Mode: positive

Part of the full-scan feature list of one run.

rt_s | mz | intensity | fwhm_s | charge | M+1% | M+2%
234 | 547.560 | 7.8e3 | 3 | - | - | -
234 | 728.458 | 8.2e4 | 2 | 3 | 116 | -
234 | 730.108 | 6.0e4 | 2 | 3 | 102 | -
234 | 553.331 | 5.9e4 | 2 | 2 | 51 | -
234 | 546.593 | 3.4e4 | 2 | 2 | 64 | -
234 | 551.605 | 2.9e4 | 2 | - | - | -
234 | 548.086 | 2.9e4 | 2 | 1 | 40 | -
234 | 552.839 | 2.9e4 | 2 | - | - | -
234 | 731.760 | 1.9e4 | 2 | 3 | 97 | -
234 | 538.329 | 1.7e4 | 2 | - | - | -
234 | 723.124 | 1.3e4 | 2 | 3 | 72 | -
234 | 567.835 | 1.3e4 | 1 | - | - | -
234 | 722.780 | 1.1e4 | 2 | - | - | -
234 | 553.064 | 1.0e4 | 2 | - | - | -
234 | 557.318 | 7.4e3 | 2 | - | - | -
234 | 553.582 | 5.4e4 | 3 | - | - | -
234 | 546.841 | 3.5e4 | 2 | - | - | -
234 | 547.829 | 2.5e4 | 2 | 2 | 76 | -
234 | 554.567 | 1.5e4 | 2 | 2 | 51 | -
234 | 567.584 | 1.4e4 | 1 | - | - | -
234 | 554.813 | 1.3e4 | 2 | - | - | -
234 | 569.071 | 1.2e4 | 1 | 2 | 68 | -
234 | 547.347 | 1.0e4 | 1 | - | - | -
234 | 551.829 | 9.9e3 | 2 | - | - | -
234 | 538.581 | 8.2e3 | 1 | - | - | -
234 | 569.323 | 7.8e3 | 2 | - | - | -
234 | 786.596 | 7.5e3 | 10 | - | - | -
234 | 556.067 | 7.0e3 | 1 | - | - | -
235 | 743.132 | 7.0e4 | 2 | 3 | 109 | -
235 | 557.853 | 3.3e4 | 2 | - | - | -
235 | 562.610 | 3.2e4 | 2 | - | - | -
235 | 557.601 | 2.9e4 | 2 | 2 | 69 | -
235 | 558.840 | 2.4e4 | 2 | 2 | 70 | -
235 | 549.334 | 1.6e4 | 2 | - | - | -
235 | 565.093 | 1.3e4 | 2 | - | - | -
235 | 737.788 | 1.1e4 | 2 | - | - | -
235 | 558.568 | 9.2e3 | 3 | - | - | -
235 | 568.325 | 8.4e3 | 2 | - | - | -
235 | 564.590 | 5.7e4 | 2 | - | - | -
235 | 564.340 | 5.7e4 | 2 | 2 | 54 | -
235 | 744.786 | 5.2e4 | 2 | 3 | 108 | -
235 | 563.848 | 3.1e4 | 2 | - | - | -
235 | 559.092 | 2.6e4 | 2 | - | - | -
235 | 746.433 | 1.9e4 | 2 | 3 | 102 | -
235 | 578.587 | 1.4e4 | 2 | 2 | 55 | -
235 | 564.072 | 1.1e4 | 2 | - | - | -
235 | 566.071 | 8.4e3 | 2 | - | - | -
235 | 738.133 | 7.4e3 | 3 | - | - | -
235 | 759.458 | 4.4e4 | 2 | 3 | 111 | -
235 | 573.617 | 3.6e4 | 2 | - | - | -
235 | 568.858 | 3.5e4 | 2 | - | - | -
235 | 569.844 | 2.3e4 | 2 | 2 | 68 | -
235 | 576.098 | 1.5e4 | 2 | - | - | -
235 | 761.113 | 1.5e4 | 2 | - | - | -
235 | 579.332 | 8.5e3 | 2 | - | - | -
235 | 761.780 | 8.2e3 | 2 | - | - | -
235 | 752.801 | 7.1e3 | 3 | - | - | -
236 | 575.598 | 6.1e4 | 2 | - | - | -
236 | 757.806 | 6.0e4 | 2 | 3 | 121 | -
236 | 575.345 | 5.6e4 | 3 | 2 | 64 | -
236 | 574.853 | 3.5e4 | 2 | - | - | -
236 | 568.606 | 2.9e4 | 2 | 2 | 71 | -
236 | 570.096 | 2.6e4 | 2 | - | - | -
236 | 576.831 | 1.7e4 | 2 | - | - | -
236 | 576.580 | 1.6e4 | 2 | - | - | -
236 | 589.596 | 1.6e4 | 1 | - | - | -
236 | 560.594 | 9.2e3 | 2 | - | - | -
236 | 399.769 | 8.9e3 | 20 | 2 | 47 | -
236 | 231.910 | 6.4e3 | 2 | - | - | -
236 | 584.626 | 4.2e4 | 2 | - | - | -
236 | 585.862 | 4.1e4 | 2 | - | - | -
236 | 774.134 | 3.9e4 | 2 | 3 | 120 | -
236 | 581.355 | 1.6e4 | 2 | - | - | -
236 | 571.347 | 1.5e4 | 2 | - | - | -
236 | 600.852 | 1.3e4 | 1 | - | - | -
236 | 776.453 | 1.1e4 | 2 | - | - | -
236 | 580.366 | 1.1e4 | 2 | - | - | -
236 | 761.592 | 1.1e4 | 4 | - | - | -
236 | 590.336 | 1.0e4 | 2 | - | - | -
236 | 782.559 | 7.0e3 | 6 | - | - | -
236 | 767.152 | 6.9e3 | 2 | - | - | -
236 | 586.600 | 6.3e4 | 3 | - | - | -
236 | 772.482 | 5.8e4 | 2 | 3 | 120 | -
236 | 586.351 | 5.6e4 | 1 | - | - | -
236 | 579.868 | 4.0e4 | 2 | - | - | -
236 | 579.613 | 2.8e4 | 2 | 2 | 73 | -
236 | 581.101 | 2.5e4 | 2 | 1 | 35 | -
236 | 587.838 | 1.6e4 | 2 | - | - | -
236 | 587.105 | 1.5e4 | 1 | - | - | -
236 | 587.585 | 1.5e4 | 2 | 2 | 66 | -
236 | 775.789 | 1.4e4 | 2 | - | - | -
236 | 600.606 | 1.4e4 | 3 | - | - | -
236 | 589.089 | 9.6e3 | 2 | - | - | -
236 | 591.586 | 9.0e3 | 2 | - | - | -
236 | 571.601 | 8.4e3 | 1 | - | - | -
236 | 777.438 | 7.2e3 | 2 | - | - | -
236 | 471.692 | 6.8e3 | 2 | - | - | -
236 | 595.631 | 4.4e4 | 2 | - | - | -
236 | 788.814 | 4.0e4 | 3 | 3 | 110 | -
236 | 596.869 | 3.6e4 | 2 | - | - | -
236 | 590.619 | 3.0e4 | 2 | 2 | 80 | -
236 | 592.112 | 2.5e4 | 2 | - | - | -
236 | 591.857 | 2.2e4 | 2 | 2 | 78 | -
236 | 611.612 | 1.3e4 | 1 | - | - | -
236 | 790.463 | 1.3e4 | 3 | 3 | 141 | -
236 | 582.607 | 1.1e4 | 1 | - | - | -
236 | 601.345 | 9.8e3 | 2 | - | - | -
236 | 480.698 | 9.8e3 | 2 | - | - | -
236 | 477.293 | 7.8e3 | 2 | - | - | -
237 | 787.154 | 5.4e4 | 2 | 3 | 121 | -
237 | 788.804 | 3.9e4 | 3 | 3 | 112 | -
237 | 590.872 | 3.9e4 | 2 | - | - | -
237 | 597.863 | 3.6e4 | 1 | - | - | -
237 | 598.843 | 1.7e4 | 2 | - | - | -
237 | 598.593 | 1.6e4 | 2 | 2 | 70 | -
237 | 582.355 | 1.6e4 | 2 | - | - | -
237 | 598.112 | 1.3e4 | 2 | - | - | -
237 | 480.498 | 1.2e4 | 2 | - | - | -
237 | 591.373 | 9.6e3 | 2 | - | - | -
237 | 613.349 | 8.4e3 | 1 | - | - | -
237 | 602.594 | 8.3e3 | 2 | - | - | -
237 | 598.342 | 6.9e3 | 1 | - | - | -
237 | 578.101 | 6.6e3 | 2 | - | - | -
237 | 801.831 | 5.8e4 | 2 | 3 | 108 | -
237 | 606.637 | 4.5e4 | 2 | - | - | -
237 | 607.875 | 3.9e4 | 2 | - | - | -
237 | 601.878 | 3.8e4 | 2 | - | - | -
237 | 601.624 | 2.6e4 | 2 | 2 | 89 | -
237 | 760.582 | 2.2e4 | 20 | - | - | -
237 | 603.116 | 2.1e4 | 2 | - | - | -
237 | 802.832 | 2.0e4 | 2 | - | - | -
237 | 602.864 | 1.9e4 | 2 | 2 | 87 | -
237 | 489.502 | 1.9e4 | 2 | - | - | -
237 | 805.139 | 1.4e4 | 2 | 3 | 117 | -
237 | 609.118 | 1.4e4 | 1 | - | - | -
237 | 486.097 | 1.3e4 | 2 | - | - | -
237 | 485.897 | 1.3e4 | 2 | - | - | -
237 | 622.611 | 1.2e4 | 1 | - | - | -
237 | 490.699 | 1.1e4 | 2 | - | - | -
237 | 622.863 | 1.1e4 | 1 | - | - | -
237 | 595.842 | 9.5e3 | 2 | - | - | -
237 | 486.301 | 8.4e3 | 1 | - | - | -
237 | 489.094 | 7.5e3 | 2 | - | - | -
237 | 600.091 | 7.3e3 | 1 | - | - | -
237 | 485.110 | 6.9e3 | 2 | - | - | -
237 | 796.831 | 6.4e3 | 2 | - | - | -
237 | 608.617 | 6.7e4 | 2 | - | - | -
237 | 608.365 | 5.8e4 | 2 | - | - | -
237 | 803.481 | 3.8e4 | 3 | 3 | 124 | -
237 | 489.303 | 1.9e4 | 2 | - | - | -
237 | 609.849 | 1.7e4 | 2 | 1 | 34 | -
237 | 490.499 | 1.6e4 | 2 | - | - | -
237 | 609.597 | 1.6e4 | 2 | 2 | 64 | -
237 | 593.359 | 1.6e4 | 2 | - | - | -
237 | 612.348 | 9.3e3 | 1 | - | - | -
237 | 490.079 | 8.4e3 | 2 | - | - | -
237 | 613.597 | 7.6e3 | 2 | - | - | -
237 | 600.362 | 6.3e3 | 3 | - | - | -
238 | 816.507 | 5.7e4 | 2 | 3 | 127 | -
238 | 617.643 | 5.2e4 | 2 | - | - | -
238 | 618.882 | 4.5e4 | 2 | - | - | -
238 | 612.883 | 4.0e4 | 2 | - | - | -
238 | 818.158 | 4.0e4 | 2 | 3 | 123 | -
238 | 498.312 | 3.1e4 | 3 | - | - | -
238 | 612.632 | 3.1e4 | 1 | 2 | 76 | -
238 | 499.102 | 2.9e4 | 2 | - | - | -
238 | 613.868 | 2.4e4 | 2 | 2 | 70 | -
238 | 494.905 | 2.3e4 | 2 | - | - | -
238 | 614.123 | 2.2e4 | 2 | - | - | -
238 | 494.704 | 2.1e4 | 2 | - | - | -
238 | 498.507 | 2.1e4 | 2 | - | - | -
238 | 497.320 | 1.7e4 | 2 | - | - | -
238 | 819.812 | 1.6e4 | 2 | 3 | 123 | -
238 | 620.124 | 1.6e4 | 2 | - | - | -
238 | 495.104 | 1.4e4 | 1 | - | - | -
238 | 493.914 | 1.1e4 | 1 | - | - | -
238 | 623.357 | 1.1e4 | 2 | - | - | -
238 | 624.605 | 8.6e3 | 2 | - | - | -
238 | 611.098 | 8.0e3 | 1 | - | - | -
238 | 619.373 | 5.5e4 | 2 | - | - | -
238 | 623.634 | 3.1e4 | 2 | 2 | 75 | -
238 | 498.107 | 2.9e4 | 2 | - | - | -
238 | 505.927 | 1.8e4 | 2 | - | - | -
238 | 620.606 | 1.8e4 | 2 | 2 | 64 | -
238 | 620.856 | 1.6e4 | 2 | - | - | -
238 | 497.118 | 1.3e4 | 2 | - | - | -
238 | 633.866 | 1.2e4 | 2 | 2 | 86 | -
238 | 497.903 | 9.5e3 | 2 | - | - | -
238 | 821.463 | 8.9e3 | 2 | 3 | 92 | -
238 | 498.883 | 8.1e3 | 2 | - | - | -
238 | 503.298 | 7.7e3 | 2 | - | - | -
238 | 825.841 | 7.5e3 | 2 | - | - | -
238 | 508.506 | 7.3e3 | 1 | - | - | -
238 | 758.565 | 7.1e3 | 2 | - | - | -
238 | 620.354 | 6.3e3 | 1 | - | - | -
238 | 831.180 | 6.5e4 | 2 | 3 | 116 | -
238 | 628.651 | 5.9e4 | 2 | - | - | -
238 | 630.379 | 5.6e4 | 2 | 2 | 90 | -
238 | 832.832 | 4.8e4 | 3 | 3 | 114 | -
238 | 506.912 | 4.8e4 | 2 | - | - | -
238 | 629.886 | 4.8e4 | 2 | - | - | -
238 | 507.114 | 4.7e4 | 2 | - | - | -
238 | 623.891 | 4.4e4 | 2 | - | - | -
238 | 508.110 | 3.6e4 | 2 | 1 | 43 | -
238 | 507.317 | 3.1e4 | 2 | - | - | -
238 | 506.127 | 2.5e4 | 2 | - | - | -
238 | 625.130 | 2.5e4 | 2 | 1 | 54 | -
238 | 503.508 | 2.4e4 | 2 | - | - | -
238 | 834.487 | 2.2e4 | 2 | 3 | 97 | -
238 | 631.864 | 2.0e4 | 2 | - | - | -
238 | 502.718 | 1.9e4 | 2 | - | - | -
238 | 615.373 | 1.8e4 | 2 | - | - | -
238 | 631.611 | 1.8e4 | 2 | 2 | 82 | -
238 | 625.382 | 1.6e4 | 2 | - | - | -
238 | 506.328 | 1.5e4 | 2 | - | - | -
238 | 504.705 | 1.4e4 | 2 | - | - | -
238 | 615.626 | 1.3e4 | 1 | - | - | -
238 | 633.614 | 1.2e4 | 2 | - | - | -
238 | 836.134 | 1.1e4 | 2 | 3 | 141 | -
238 | 507.686 | 9.4e3 | 2 | - | - | -
238 | 508.687 | 8.1e3 | 1 | - | - | -
239 | 847.512 | 5.8e4 | 2 | 3 | 114 | -
239 | 640.892 | 5.4e4 | 2 | 2 | 119 | -
239 | 516.122 | 4.6e4 | 2 | - | - | -
239 | 514.730 | 3.2e4 | 2 | - | - | -
239 | 517.114 | 3.0e4 | 2 | - | - | -
239 | 512.311 | 3.0e4 | 2 | - | - | -
239 | 515.136 | 2.9e4 | 2 | - | - | -
239 | 503.709 | 2.6e4 | 2 | - | - | -
239 | 516.322 | 1.9e4 | 2 | - | - | -
239 | 503.913 | 1.5e4 | 2 | - | - | -
239 | 511.728 | 1.4e4 | 2 | - | - | -
239 | 506.708 | 1.2e4 | 2 | - | - | -
239 | 645.369 | 1.1e4 | 2 | - | - | -
239 | 786.598 | 1.1e4 | 4 | - | - | -
239 | 504.904 | 1.0e4 | 2 | - | - | -
239 | 631.365 | 7.7e3 | 2 | - | - | -
239 | 641.638 | 8.9e4 | 2 | - | - | -
239 | 845.858 | 7.3e4 | 2 | 3 | 119 | -
239 | 639.660 | 7.3e4 | 2 | - | - | -
239 | 515.921 | 7.3e4 | 2 | - | - | -
239 | 515.721 | 6.1e4 | 2 | - | - | -
239 | 516.913 | 5.3e4 | 2 | - | - | -
239 | 634.897 | 5.2e4 | 2 | - | - | -
239 | 514.932 | 4.3e4 | 2 | - | - | -
239 | 516.713 | 4.2e4 | 2 | - | - | -
239 | 512.519 | 3.4e4 | 2 | - | - | -
239 | 636.135 | 3.0e4 | 2 | - | - | -
239 | 515.130 | 2.8e4 | 2 | - | - | -
239 | 511.526 | 2.6e4 | 2 | - | - | -
239 | 635.883 | 2.4e4 | 2 | - | - | -
239 | 517.909 | 2.1e4 | 2 | - | - | -
239 | 851.147 | 2.1e4 | 2 | - | - | -
239 | 512.715 | 2.1e4 | 2 | - | - | -
239 | 642.867 | 2.0e4 | 2 | 2 | 48 | -
239 | 849.161 | 2.0e4 | 2 | 3 | 151 | -
239 | 642.618 | 2.0e4 | 2 | 2 | 76 | -
239 | 511.324 | 1.9e4 | 1 | - | - | -
239 | 517.693 | 1.8e4 | 2 | 1 | 43 | -
239 | 513.514 | 1.7e4 | 2 | - | - | -
239 | 851.480 | 1.5e4 | 2 | - | - | -
239 | 626.633 | 1.4e4 | 2 | - | - | -
239 | 513.306 | 1.4e4 | 2 | - | - | -
239 | 516.494 | 1.2e4 | 2 | - | - | -
239 | 633.365 | 1.2e4 | 2 | - | - | -
239 | 524.527 | 9.9e4 | 2 | - | - | -
239 | 524.930 | 8.2e4 | 2 | - | - | -
239 | 860.534 | 8.0e4 | 2 | 3 | 130 | -
239 | 650.667 | 7.8e4 | 2 | - | - | -
239 | 523.738 | 7.3e4 | 2 | - | - | -
239 | 862.187 | 6.3e4 | 2 | 3 | 121 | -
239 | 651.901 | 6.2e4 | 2 | - | - | -
239 | 523.536 | 5.2e4 | 2 | - | - | -
239 | 523.940 | 4.7e4 | 1 | - | - | -
239 | 525.921 | 4.6e4 | 2 | - | - | -
239 | 521.319 | 4.1e4 | 2 | - | - | -
239 | 647.142 | 3.0e4 | 2 | - | - | -
239 | 526.704 | 2.9e4 | 2 | - | - | -
239 | 525.127 | 2.8e4 | 2 | - | - | -
239 | 863.840 | 2.6e4 | 2 | 3 | 129 | -
239 | 520.131 | 2.6e4 | 2 | - | - | -
239 | 653.143 | 2.3e4 | 2 | - | - | -
239 | 635.153 | 2.1e4 | 2 | - | - | -
239 | 525.297 | 1.8e4 | 2 | - | - | -
239 | 637.641 | 1.6e4 | 1 | - | - | -
239 | 656.375 | 1.1e4 | 2 | - | - | -
239 | 521.896 | 1.0e4 | 2 | - | - | -
239 | 646.617 | 9.2e3 | 2 | - | - | -
239 | 642.369 | 9.0e3 | 1 | - | - | -
239 | 527.099 | 8.0e3 | 1 | - | - | -
240 | 652.645 | 9.4e4 | 2 | - | - | -
240 | 652.393 | 7.4e4 | 3 | 2 | 85 | -
240 | 525.720 | 7.1e4 | 2 | - | - | -
240 | 646.155 | 3.8e4 | 2 | - | - | -
240 | 520.330 | 3.7e4 | 2 | - | - | -
240 | 521.120 | 3.7e4 | 2 | - | - | -
240 | 653.876 | 3.3e4 | 2 | - | - | -
240 | 521.522 | 3.1e4 | 2 | 1 | 41 | -
240 | 653.625 | 2.7e4 | 2 | 2 | 58 | -
240 | 637.386 | 2.6e4 | 2 | - | - | -
240 | 522.317 | 2.5e4 | 1 | - | - | -
240 | 655.127 | 2.5e4 | 2 | 2 | 66 | -
240 | 865.492 | 2.3e4 | 2 | 3 | 119 | -
240 | 515.514 | 1.7e4 | 2 | - | - | -
240 | 529.703 | 1.6e4 | 2 | - | - | -
240 | 522.117 | 1.5e4 | 2 | - | - | -
240 | 526.294 | 1.4e4 | 1 | - | - | -
240 | 657.628 | 1.1e4 | 2 | - | - | -
240 | 870.219 | 7.8e3 | 1 | - | - | -
240 | 534.528 | 1.0e5 | 2 | - | - | -
240 | 533.733 | 9.6e4 | 2 | - | - | -
240 | 877.193 | 9.3e4 | 3 | 1 | 10 | -
240 | 875.207 | 8.9e4 | 2 | 3 | 136 | -
240 | 663.399 | 8.3e4 | 2 | 2 | 86 | -
240 | 661.669 | 7.8e4 | 2 | - | - | -
240 | 532.343 | 7.6e4 | 2 | - | - | -
240 | 662.909 | 7.2e4 | 2 | - | - | -
240 | 877.527 | 7.1e4 | 2 | - | - | -
240 | 532.742 | 7.0e4 | 2 | - | - | -
240 | 534.726 | 6.4e4 | 2 | - | - | -
240 | 656.908 | 6.0e4 | 3 | - | - | -
240 | 530.128 | 5.7e4 | 2 | - | - | -
240 | 529.137 | 4.9e4 | 2 | - | - | -
240 | 529.923 | 4.7e4 | 2 | - | - | -
240 | 533.932 | 4.3e4 | 1 | - | - | -
240 | 535.520 | 3.9e4 | 2 | - | - | -
240 | 878.514 | 3.4e4 | 2 | 3 | 114 | -
240 | 529.337 | 3.4e4 | 2 | - | - | -
240 | 880.162 | 3.2e4 | 2 | 1 | 48 | -
240 | 664.879 | 2.8e4 | 2 | - | - | -
240 | 664.630 | 2.8e4 | 2 | 2 | 86 | -
240 | 658.147 | 2.7e4 | 2 | - | - | -
240 | 880.835 | 2.6e4 | 1 | - | - | -
240 | 657.898 | 2.6e4 | 1 | - | - | -
240 | 534.926 | 2.6e4 | 2 | - | - | -
240 | 664.154 | 2.4e4 | 2 | - | - | -
240 | 538.509 | 2.0e4 | 1 | - | - | -
240 | 524.321 | 2.0e4 | 2 | - | - | -
240 | 535.105 | 1.5e4 | 2 | - | - | -
240 | 869.868 | 1.1e4 | 1 | - | - | -
240 | 889.881 | 1.0e5 | 2 | 3 | 140 | -
240 | 672.675 | 9.8e4 | 2 | - | - | -
240 | 674.403 | 8.9e4 | 2 | - | - | -
240 | 891.537 | 8.7e4 | 2 | 3 | 118 | -
240 | 673.915 | 7.8e4 | 2 | - | - | -
240 | 542.741 | 6.8e4 | 2 | - | - | -
240 | 537.941 | 6.6e4 | 2 | - | - | -
240 | 667.917 | 6.4e4 | 2 | - | - | -
240 | 538.728 | 6.3e4 | 2 | - | - | -
240 | 537.740 | 4.5e4 | 2 | - | - | -
240 | 895.172 | 4.4e4 | 2 | - | - | -
240 | 668.170 | 4.2e4 | 2 | - | - | -
240 | 544.125 | 4.0e4 | 2 | - | - | -
240 | 677.140 | 3.9e4 | 2 | 2 | 57 | -
240 | 543.734 | 3.4e4 | 2 | - | - | -
240 | 669.154 | 3.4e4 | 2 | - | - | -
240 | 893.192 | 3.2e4 | 2 | 3 | 142 | -
240 | 895.506 | 3.2e4 | 2 | - | - | -
240 | 666.382 | 3.0e4 | 1 | 1 | 52 | -
240 | 659.400 | 2.9e4 | 2 | - | - | -
240 | 675.158 | 2.8e4 | 2 | - | - | -
240 | 666.129 | 2.8e4 | 1 | - | - | -
240 | 676.881 | 2.7e4 | 2 | - | - | -
240 | 542.910 | 2.6e4 | 2 | - | - | -
240 | 547.310 | 2.2e4 | 2 | - | - | -
240 | 665.879 | 2.0e4 | 1 | - | - | -
240 | 536.307 | 1.5e4 | 2 | - | - | -
240 | 539.504 | 1.5e4 | 1 | - | - | -
240 | 540.309 | 1.3e4 | 1 | - | - | -
240 | 668.630 | 1.0e4 | 1 | - | - | -
241 | 552.337 | 9.6e4 | 2 | - | - | -
241 | 904.557 | 9.5e4 | 2 | 3 | 142 | -
241 | 683.682 | 9.3e4 | 2 | - | - | -
241 | 684.922 | 7.8e4 | 2 | - | - | -
241 | 906.214 | 7.4e4 | 2 | 3 | 125 | -
241 | 551.541 | 7.3e4 | 2 | - | - | -
241 | 678.918 | 7.0e4 | 3 | - | - | -
241 | 547.936 | 4.9e4 | 2 | - | - | -
241 | 675.892 | 4.2e4 | 2 | - | - | -
241 | 552.916 | 4.2e4 | 2 | - | - | -
241 | 546.545 | 4.1e4 | 2 | - | - | -
241 | 677.393 | 3.7e4 | 2 | - | - | -
241 | 675.641 | 3.5e4 | 2 | 2 | 70 | -
241 | 910.177 | 3.2e4 | 2 | - | - | -
241 | 553.315 | 3.1e4 | 2 | - | - | -
241 | 551.714 | 2.6e4 | 2 | - | - | -
241 | 907.864 | 2.5e4 | 2 | 3 | 138 | -
241 | 548.309 | 2.3e4 | 2 | - | - | -
241 | 543.911 | 2.3e4 | 2 | 1 | 44 | -
241 | 556.115 | 2.3e4 | 2 | - | - | -
241 | 540.710 | 1.3e4 | 2 | - | - | -
241 | 540.909 | 1.3e4 | 2 | - | - | -
241 | 685.414 | 9.6e4 | 2 | 2 | 75 | -
241 | 547.735 | 7.2e4 | 2 | - | - | -
241 | 689.925 | 7.1e4 | 2 | - | - | -
241 | 550.552 | 5.8e4 | 2 | - | - | -
241 | 546.947 | 4.8e4 | 2 | - | - | -
241 | 688.141 | 4.6e4 | 3 | - | - | -
241 | 686.896 | 4.5e4 | 2 | - | - | -
241 | 688.398 | 4.1e4 | 2 | - | - | -
